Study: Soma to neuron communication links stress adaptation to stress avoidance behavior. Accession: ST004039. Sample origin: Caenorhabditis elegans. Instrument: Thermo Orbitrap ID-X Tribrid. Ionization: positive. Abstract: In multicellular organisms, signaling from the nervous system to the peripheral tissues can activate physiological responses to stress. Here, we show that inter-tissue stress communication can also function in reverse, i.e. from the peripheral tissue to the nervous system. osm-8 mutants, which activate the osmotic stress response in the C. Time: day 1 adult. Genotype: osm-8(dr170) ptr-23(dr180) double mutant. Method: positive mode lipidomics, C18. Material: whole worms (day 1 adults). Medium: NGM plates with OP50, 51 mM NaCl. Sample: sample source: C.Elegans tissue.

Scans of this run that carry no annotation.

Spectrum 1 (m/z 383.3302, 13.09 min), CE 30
mzs = [383.3290, 99.5691, 89.6364, 127.4306]
intensities = [100, 18, 17, 17]

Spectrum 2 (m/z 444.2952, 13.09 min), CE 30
mzs = [302.0550, 326.6915, 91.0888]
intensities = [100, 90, 83]

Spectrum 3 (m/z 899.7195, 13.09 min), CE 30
mzs = [184.0733, 665.2773, 346.3614, 220.3302, 139.6109]
intensities = [100, 82, 77, 75, 71]

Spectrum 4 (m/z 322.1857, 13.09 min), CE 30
mzs = [58.8946, 107.8496, 85.0732, 74.0075, 85.0656, 173.7867]
intensities = [100, 96, 95, 85, 77, 77]

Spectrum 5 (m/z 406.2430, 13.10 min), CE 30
mzs = [265.4151, 156.0362, 81.3778, 106.7900, 51.1165]
intensities = [100, 99, 96, 90, 85]

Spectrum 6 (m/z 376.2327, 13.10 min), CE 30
mzs = [88.1123, 106.9333, 164.9596, 85.0748, 53.9561]
intensities = [100, 78, 75, 73, 72]

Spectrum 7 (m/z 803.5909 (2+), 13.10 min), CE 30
mzs = [184.0729, 185.0769, 638.5129, 808.5740, 969.8082, 743.2745, 637.5027, 429.8836, 151.2584, 642.0289]
intensities = [100, 15, 8, 7, 7, 7, 7, 6, 6, 6]

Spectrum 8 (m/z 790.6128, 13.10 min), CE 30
mzs = [184.0731, 185.0766, 186.0776, 187.0802, 86.0965, 124.9997, 184.0523]
intensities = [100, 43, 31, 11, 6, 5, 5]

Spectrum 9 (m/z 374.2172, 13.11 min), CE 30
mzs = [144.9047, 144.8151]
intensities = [100, 86]

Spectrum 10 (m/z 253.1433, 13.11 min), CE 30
mzs = [66.7169, 133.7142, 144.8135, 217.1612, 195.3269, 145.0350]
intensities = [100, 92, 88, 87, 86, 80]

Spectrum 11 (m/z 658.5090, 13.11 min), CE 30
mzs = [133.0860, 89.0596, 196.3376, 287.4755, 239.4755]
intensities = [100, 66, 50, 44, 42]

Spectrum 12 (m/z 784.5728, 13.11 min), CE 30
mzs = [184.0729, 146.9811, 579.5298, 784.5770, 725.5068, 600.5067, 86.0961, 601.5162, 578.5233, 577.5287, 504.3470, 106.0094]
intensities = [100, 44, 11, 11, 10, 9, 8, 7, 6, 6, 5, 5]

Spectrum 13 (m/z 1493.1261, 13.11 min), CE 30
mzs = [184.0731, 185.0770, 760.0207]
intensities = [100, 14, 5]

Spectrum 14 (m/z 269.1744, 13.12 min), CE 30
mzs = [109.1017, 63.3696, 253.1622, 68.3918, 98.3677, 57.7337, 76.4427]
intensities = [100, 88, 85, 84, 80, 79, 77]

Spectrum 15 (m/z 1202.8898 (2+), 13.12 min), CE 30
mzs = [184.0737, 820.5947, 2316.4399, 2231.8340, 1192.1809, 256.6772, 1419.1183, 808.5819, 435.4645, 431.1149, 196.7896, 1583.2665, 244.6948, 197.6427, 838.6747, 266.8509]
intensities = [100, 41, 39, 37, 36, 34, 33, 32, 31, 31, 31, 30, 30, 30, 30, 28]

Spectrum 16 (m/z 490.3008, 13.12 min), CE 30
mzs = [102.1282, 383.4075, 377.1158, 88.9034, 404.1501]
intensities = [100, 93, 86, 85, 79]

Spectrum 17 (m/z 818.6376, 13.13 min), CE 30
mzs = [184.0729, 760.5839]
intensities = [100, 9]

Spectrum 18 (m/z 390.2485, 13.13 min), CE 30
mzs = [149.0233, 54.9885, 147.9633, 141.5149, 71.6495, 125.7751, 102.7213]
intensities = [100, 14, 14, 14, 13, 13, 12]

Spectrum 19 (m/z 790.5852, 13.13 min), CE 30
mzs = [184.0731, 185.0764, 186.0776, 86.0963, 187.0807]
intensities = [100, 42, 31, 6, 5]

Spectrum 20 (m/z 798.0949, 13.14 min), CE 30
mzs = [184.0732]
intensities = [100]

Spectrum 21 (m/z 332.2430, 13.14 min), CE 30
mzs = [93.2743, 69.7958, 104.9011, 74.0839]
intensities = [100, 96, 90, 80]

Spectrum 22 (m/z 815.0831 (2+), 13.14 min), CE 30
mzs = [504.3436, 917.2518, 206.5072, 285.2875, 156.7641, 254.3071, 219.8285, 266.6829]
intensities = [100, 21, 20, 19, 19, 18, 18, 17]

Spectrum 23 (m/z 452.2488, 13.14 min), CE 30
mzs = [365.6560, 297.7631, 104.1165, 133.0866]
intensities = [100, 99, 99, 96]

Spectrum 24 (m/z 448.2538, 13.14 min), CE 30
mzs = [88.1117, 66.3757, 56.2177, 116.6705, 221.1804]
intensities = [100, 90, 89, 88, 80]

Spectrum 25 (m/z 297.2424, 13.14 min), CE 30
mzs = [274.5845, 186.2433, 99.5606, 261.1500, 114.5282, 56.9400, 51.1743]
intensities = [100, 100, 85, 84, 79, 77, 77]

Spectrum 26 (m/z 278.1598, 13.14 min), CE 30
mzs = [149.0224, 166.2774, 97.0653, 166.6568]
intensities = [100, 84, 84, 61]

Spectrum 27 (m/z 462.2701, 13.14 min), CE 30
mzs = [73.2645, 122.7428, 91.6983]
intensities = [100, 95, 88]

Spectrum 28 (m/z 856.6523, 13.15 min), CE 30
mzs = [184.0730, 148.7792, 454.1738, 91.2292]
intensities = [100, 8, 7, 6]

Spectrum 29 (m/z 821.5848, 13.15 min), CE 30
mzs = [184.0731, 146.9815, 638.5220, 762.5172, 86.0963, 821.5847, 616.5366]
intensities = [100, 13, 9, 5, 5, 5, 5]

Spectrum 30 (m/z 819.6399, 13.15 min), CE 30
mzs = [184.0730, 146.9814, 637.5164, 761.5074, 615.5297, 86.0965, 476.8202, 283.1183]
intensities = [100, 52, 43, 21, 15, 9, 8, 8]

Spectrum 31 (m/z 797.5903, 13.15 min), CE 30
mzs = [184.0732]
intensities = [100]

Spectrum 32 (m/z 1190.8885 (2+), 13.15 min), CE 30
mzs = [184.0732, 808.5800, 504.3456, 809.5880, 749.5084, 786.6043, 625.5185, 603.5378, 892.0966, 626.5227, 232.6406, 185.0775, 796.5381, 228.3038, 725.3971, 196.1421, 445.2555, 244.8611]
intensities = [100, 28, 25, 17, 14, 12, 11, 10, 7, 6, 6, 6, 6, 6, 6, 5, 5, 5]

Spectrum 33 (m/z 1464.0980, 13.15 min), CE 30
mzs = [184.0732, 925.7137, 180.0276]
intensities = [100, 18, 16]

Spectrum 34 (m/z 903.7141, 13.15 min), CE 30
mzs = [184.0731, 504.3476, 300.0143, 786.6022, 301.0121]
intensities = [100, 12, 10, 7, 5]

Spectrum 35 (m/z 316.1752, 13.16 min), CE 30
mzs = [98.9858, 296.0060, 187.5312, 64.5131, 91.4951]
intensities = [100, 98, 97, 91, 88]

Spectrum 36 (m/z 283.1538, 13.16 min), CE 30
mzs = [166.3915, 79.2882, 150.0669, 60.1839, 92.7840, 114.1347, 54.3604]
intensities = [100, 92, 85, 81, 80, 80, 78]

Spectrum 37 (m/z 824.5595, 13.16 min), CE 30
mzs = [184.0731]
intensities = [100]

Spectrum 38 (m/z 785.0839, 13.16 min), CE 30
mzs = [184.0731, 146.9818, 86.0963]
intensities = [100, 6, 5]

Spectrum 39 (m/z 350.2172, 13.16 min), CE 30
mzs = [268.8845, 124.8383, 58.2307, 323.6086, 142.2468]
intensities = [100, 93, 93, 89, 81]

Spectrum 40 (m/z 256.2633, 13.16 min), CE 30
mzs = [256.2642, 168.9482, 51.0727, 59.9030]
intensities = [100, 19, 19, 17]
